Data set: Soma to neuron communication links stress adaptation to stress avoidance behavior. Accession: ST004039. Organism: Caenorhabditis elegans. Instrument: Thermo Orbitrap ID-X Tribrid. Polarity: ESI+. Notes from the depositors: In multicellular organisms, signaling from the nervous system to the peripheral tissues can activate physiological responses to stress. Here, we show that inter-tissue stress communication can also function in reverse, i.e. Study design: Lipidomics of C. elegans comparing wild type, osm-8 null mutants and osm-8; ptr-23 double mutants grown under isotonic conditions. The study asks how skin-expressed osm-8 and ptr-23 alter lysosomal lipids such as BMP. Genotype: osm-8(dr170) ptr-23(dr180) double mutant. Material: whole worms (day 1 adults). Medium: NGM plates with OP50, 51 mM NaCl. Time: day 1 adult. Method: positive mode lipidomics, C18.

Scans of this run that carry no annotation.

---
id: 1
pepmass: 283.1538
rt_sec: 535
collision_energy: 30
mz_values: [99.1332, 70.3869, 128.3597, 56.9782]
intensity_values: [100, 81, 76, 75]

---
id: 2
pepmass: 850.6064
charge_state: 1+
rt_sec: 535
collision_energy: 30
mz_values: [184.0732, 792.5521]
intensity_values: [100, 6]

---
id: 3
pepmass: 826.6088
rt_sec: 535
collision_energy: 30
mz_values: [184.0732, 184.0934, 768.5508, 368.7503]
intensity_values: [100, 7, 5, 3]

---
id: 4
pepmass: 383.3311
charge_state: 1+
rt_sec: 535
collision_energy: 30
mz_values: [383.3312, 161.0413, 351.2604, 172.6161, 139.4527, 209.3716]
intensity_values: [100, 37, 33, 30, 29, 28]

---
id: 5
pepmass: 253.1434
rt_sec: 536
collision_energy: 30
mz_values: [169.7885, 62.5243, 71.2178, 247.0138, 67.1365, 66.5305, 50.1538, 55.1414]
intensity_values: [100, 98, 98, 87, 81, 80, 79, 79]

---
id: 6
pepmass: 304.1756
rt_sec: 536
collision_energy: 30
mz_values: [150.9043, 247.0619, 113.0599, 117.0499]
intensity_values: [100, 98, 95, 94]

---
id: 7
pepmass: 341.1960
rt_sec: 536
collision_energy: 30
mz_values: [226.2005, 117.9871, 55.0026, 150.8799]
intensity_values: [100, 97, 92, 83]

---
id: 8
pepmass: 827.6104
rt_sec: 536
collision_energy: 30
mz_values: [184.0731, 645.4841, 146.9814, 185.0772, 769.4809, 623.5034, 158.8666, 581.1755, 374.4342, 158.8074]
intensity_values: [100, 39, 30, 9, 8, 8, 6, 6, 5, 5]

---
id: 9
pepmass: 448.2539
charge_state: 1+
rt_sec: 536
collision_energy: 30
mz_values: [88.1117, 66.3584, 50.9926, 100.6194, 166.4251]
intensity_values: [100, 57, 53, 50, 45]

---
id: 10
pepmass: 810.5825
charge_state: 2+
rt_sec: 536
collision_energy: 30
mz_values: [184.0731, 524.3197, 490.3312, 496.5146, 463.6322, 529.6005, 357.4883]
intensity_values: [100, 18, 16, 14, 13, 12, 11]

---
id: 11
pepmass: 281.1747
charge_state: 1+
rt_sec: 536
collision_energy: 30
mz_values: [104.9919, 123.0808, 51.5167, 91.7902, 222.3792]
intensity_values: [100, 70, 65, 64, 60]

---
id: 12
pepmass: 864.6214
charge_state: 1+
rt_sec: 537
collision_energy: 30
mz_values: [184.0731, 256.6164, 202.2293, 132.7593, 329.3850]
intensity_values: [100, 5, 5, 5, 4]

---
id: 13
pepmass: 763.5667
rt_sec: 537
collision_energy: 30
mz_values: [622.4868, 184.0739, 91.0541, 81.0703, 338.2782, 337.2739, 581.4603, 331.8614, 121.1015, 173.9455, 281.0339]
intensity_values: [100, 74, 35, 33, 33, 31, 22, 22, 22, 21, 18]

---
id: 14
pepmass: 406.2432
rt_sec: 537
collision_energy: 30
mz_values: [88.1120, 82.9818, 137.0986, 263.1219, 293.3237]
intensity_values: [100, 92, 92, 89, 89]

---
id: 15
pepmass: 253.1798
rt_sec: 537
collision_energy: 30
mz_values: [74.7810, 176.0645, 127.4950, 64.1307, 58.3843, 62.0081]
intensity_values: [100, 96, 86, 85, 82, 79]

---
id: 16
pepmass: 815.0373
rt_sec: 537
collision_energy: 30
mz_values: [631.4695, 146.9816, 632.4732, 755.4615, 86.0963, 184.0731, 756.4654, 609.4896, 325.2738, 487.2221, 610.4918, 95.0852]
intensity_values: [100, 67, 37, 29, 23, 13, 13, 10, 7, 5, 4, 3]

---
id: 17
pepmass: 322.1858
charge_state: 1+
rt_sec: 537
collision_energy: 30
mz_values: [111.0801, 165.9917, 52.9024, 275.8485]
intensity_values: [100, 85, 84, 82]

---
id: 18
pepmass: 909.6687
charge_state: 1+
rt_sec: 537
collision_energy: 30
mz_values: [184.0731, 300.0109, 524.3140, 429.5533, 108.7560]
intensity_values: [100, 13, 9, 8, 8]

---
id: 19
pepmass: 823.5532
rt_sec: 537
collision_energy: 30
mz_values: [184.0735, 638.6005, 288.2995, 265.2295, 289.7366]
intensity_values: [100, 19, 17, 17, 15]

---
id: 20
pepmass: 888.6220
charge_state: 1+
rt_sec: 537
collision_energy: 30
mz_values: [184.0735, 214.5496, 277.4152, 115.7579]
intensity_values: [100, 15, 14, 13]

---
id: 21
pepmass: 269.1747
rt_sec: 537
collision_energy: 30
mz_values: [98.7166, 87.4306, 98.2395]
intensity_values: [100, 98, 89]

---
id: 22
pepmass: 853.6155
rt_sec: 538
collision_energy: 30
mz_values: [670.4875, 146.9816, 184.0738, 794.4795, 669.4836, 671.4925, 648.4999, 422.1991, 217.1913, 258.9513]
intensity_values: [100, 55, 25, 19, 17, 7, 5, 4, 4, 3]

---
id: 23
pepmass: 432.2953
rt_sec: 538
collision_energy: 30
mz_values: [88.1118, 426.9307, 53.0496, 186.9192, 97.9897]
intensity_values: [100, 42, 38, 37, 32]

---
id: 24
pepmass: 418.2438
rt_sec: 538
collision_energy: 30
mz_values: [88.1118, 252.9954, 189.0490, 214.2740]
intensity_values: [100, 52, 48, 47]

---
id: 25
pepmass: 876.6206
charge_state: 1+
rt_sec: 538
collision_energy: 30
mz_values: [184.0730, 680.7059, 263.9084, 113.2529]
intensity_values: [100, 8, 8, 7]

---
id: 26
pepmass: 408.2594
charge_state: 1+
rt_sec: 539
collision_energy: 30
mz_values: [113.0596, 101.0592, 122.9307, 157.0611]
intensity_values: [100, 100, 98, 94]

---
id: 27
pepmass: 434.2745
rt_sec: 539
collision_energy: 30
mz_values: [88.1119, 123.0800, 96.3892, 144.3436, 92.4548, 258.5697]
intensity_values: [100, 94, 86, 73, 73, 72]

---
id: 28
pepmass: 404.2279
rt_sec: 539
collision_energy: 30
mz_values: [88.1119, 73.8230, 321.0764, 92.0816, 71.2501, 178.6205, 58.6995]
intensity_values: [100, 40, 38, 37, 32, 32, 32]

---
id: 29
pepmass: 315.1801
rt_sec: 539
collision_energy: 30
mz_values: [54.9948, 71.3520, 57.0107, 113.5766, 70.2096, 66.4440]
intensity_values: [100, 98, 96, 91, 89, 82]

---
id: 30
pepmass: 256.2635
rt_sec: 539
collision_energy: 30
mz_values: [256.2631, 130.6528, 249.3037, 135.2314, 114.7331, 52.1846, 246.6985, 182.0099]
intensity_values: [100, 15, 14, 14, 14, 13, 13, 12]
